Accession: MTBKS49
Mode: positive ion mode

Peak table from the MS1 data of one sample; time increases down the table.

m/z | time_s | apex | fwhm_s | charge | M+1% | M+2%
506.197 | 855 | 4.9e1 | 6 | - | - | -
810.534 | 855 | 4.7e1 | 7 | 1 | 45 | -
381.240 | 855 | 5.6e1 | 16 | - | - | -
824.560 | 855 | 4.4e1 | 10 | - | - | -
338.277 | 856 | 1.6e2 | 39 | - | - | -
802.482 | 856 | 1.1e2 | 13 | 1 | 44 | -
487.346 | 856 | 6.0e1 | 15 | - | - | -
513.742 | 856 | 4.3e1 | 5 | - | - | -
732.569 | 856 | 4.0e1 | 4 | - | - | -
595.474 | 856 | 6.5e1 | 15 | 1 | 44 | -
897.526 | 856 | 4.5e1 | 6 | - | - | -
597.407 | 857 | 1.4e2 | 5 | - | - | -
571.470 | 857 | 9.4e1 | 23 | - | - | -
812.524 | 857 | 8.7e1 | 8 | - | - | -
705.429 | 857 | 4.7e1 | 5 | - | - | -
140.994 | 857 | 4.4e1 | 18 | - | - | -
651.425 | 857 | 4.2e1 | 4 | - | - | -
263.236 | 857 | 8.7e1 | 23 | - | - | -
605.120 | 857 | 5.3e1 | 5 | - | - | -
328.263 | 857 | 4.2e1 | 28 | - | - | -
587.418 | 857 | 3.7e1 | 3 | - | - | -
607.115 | 857 | 3.7e1 | 11 | - | - | -
509.192 | 857 | 3.6e1 | 5 | - | - | -
507.184 | 858 | 9.2e1 | 32 | - | - | -
609.429 | 858 | 5.2e1 | 8 | - | - | -
643.455 | 858 | 4.4e1 | 11 | 1 | 40 | -
505.187 | 859 | 1.7e2 | 35 | - | - | -
657.289 | 859 | 7.3e1 | 3 | - | - | -
469.276 | 859 | 4.3e1 | 6 | 1 | 43 | -
761.493 | 860 | 4.4e1 | 5 | - | - | -
242.956 | 860 | 6.9e1 | 18 | - | - | -
897.539 | 860 | 4.4e1 | 4 | - | - | -
487.225 | 861 | 5.3e1 | 13 | - | - | -
339.282 | 861 | 3.6e1 | 9 | - | - | -
654.268 | 862 | 1.7e2 | 13 | - | - | -
149.930 | 863 | 7.9e1 | 4 | - | - | -
780.542 | 863 | 4.6e1 | 5 | - | - | -
487.220 | 863 | 5.3e1 | 4 | - | - | -
718.439 | 863 | 4.5e1 | 5 | - | - | -
671.283 | 864 | 8.2e1 | 9 | - | - | -
605.115 | 864 | 5.6e1 | 28 | 1 | 44 | -
726.479 | 864 | 5.0e1 | 7 | - | - | -
515.369 | 865 | 5.2e1 | 9 | - | - | -
815.440 | 865 | 4.7e1 | 6 | - | - | -
779.553 | 865 | 4.4e1 | 7 | - | - | -
657.292 | 865 | 9.9e1 | 8 | - | - | -
671.293 | 865 | 7.6e1 | 11 | - | - | -
472.252 | 865 | 4.5e1 | 5 | - | - | -
799.463 | 866 | 9.6e1 | 10 | - | - | -
632.410 | 866 | 4.9e1 | 4 | - | - | -
794.494 | 866 | 4.5e1 | 2 | - | - | -
515.376 | 866 | 5.3e1 | 4 | - | - | -
687.288 | 866 | 4.7e1 | 4 | - | - | -
709.478 | 867 | 3.9e1 | 11 | - | - | -
328.267 | 868 | 3.8e1 | 8 | - | - | -
339.283 | 868 | 3.7e1 | 7 | - | - | -
632.395 | 869 | 4.4e1 | 11 | - | - | -
391.285 | 869 | 3.7e1 | 3 | - | - | -
707.471 | 869 | 6.9e1 | 8 | - | - | -
726.487 | 869 | 4.4e1 | 6 | - | - | -
795.500 | 869 | 4.1e1 | 5 | - | - | -
138.979 | 870 | 5.6e1 | 14 | - | - | -
573.487 | 870 | 5.2e1 | 14 | - | - | -
743.485 | 870 | 4.0e1 | 5 | - | - | -
643.460 | 871 | 5.9e1 | 8 | - | - | -
808.526 | 871 | 3.9e1 | 13 | - | - | -
795.512 | 871 | 6.1e1 | 9 | - | - | -
636.263 | 871 | 5.6e1 | 9 | - | - | -
670.280 | 871 | 3.6e1 | 6 | - | - | -
182.962 | 872 | 8.1e1 | 24 | - | - | -
784.489 | 872 | 6.7e1 | 5 | - | - | -
242.954 | 872 | 5.7e1 | 25 | - | - | -
640.288 | 872 | 3.9e1 | 8 | - | - | -
256.263 | 872 | 1.7e2 | 13 | - | - | -
417.196 | 872 | 5.6e1 | 7 | 2 | 44 | -
826.530 | 872 | 5.0e1 | 5 | - | - | -
759.473 | 873 | 7.7e1 | 6 | - | - | -
815.439 | 873 | 6.9e1 | 9 | - | - | -
243.887 | 873 | 6.6e1 | 6 | - | - | -
487.225 | 873 | 5.8e1 | 5 | - | - | -
472.258 | 873 | 5.0e1 | 8 | - | - | -
760.493 | 873 | 4.9e1 | 6 | - | - | -
418.198 | 873 | 4.3e1 | 11 | - | - | -
840.534 | 873 | 3.6e1 | 4 | - | - | -
639.281 | 873 | 8.7e1 | 8 | - | - | -
729.438 | 873 | 4.9e1 | 5 | - | - | -
665.395 | 873 | 4.0e1 | 5 | - | - | -
784.482 | 874 | 8.2e1 | 8 | - | - | -
732.569 | 874 | 5.0e1 | 6 | - | - | -
638.440 | 874 | 4.9e1 | 15 | - | - | -
506.192 | 874 | 4.6e1 | 6 | - | - | -
657.425 | 874 | 4.4e1 | 4 | - | - | -
609.421 | 874 | 4.2e1 | 10 | - | - | -
681.413 | 874 | 3.7e1 | 9 | - | - | -
625.440 | 874 | 6.8e1 | 7 | - | - | -
812.517 | 874 | 5.4e1 | 5 | - | - | -
829.507 | 874 | 4.9e1 | 5 | - | - | -
794.506 | 875 | 1.2e2 | 10 | - | - | -
818.472 | 875 | 7.3e1 | 11 | - | - | -
650.416 | 875 | 4.7e1 | 8 | 1 | 52 | -
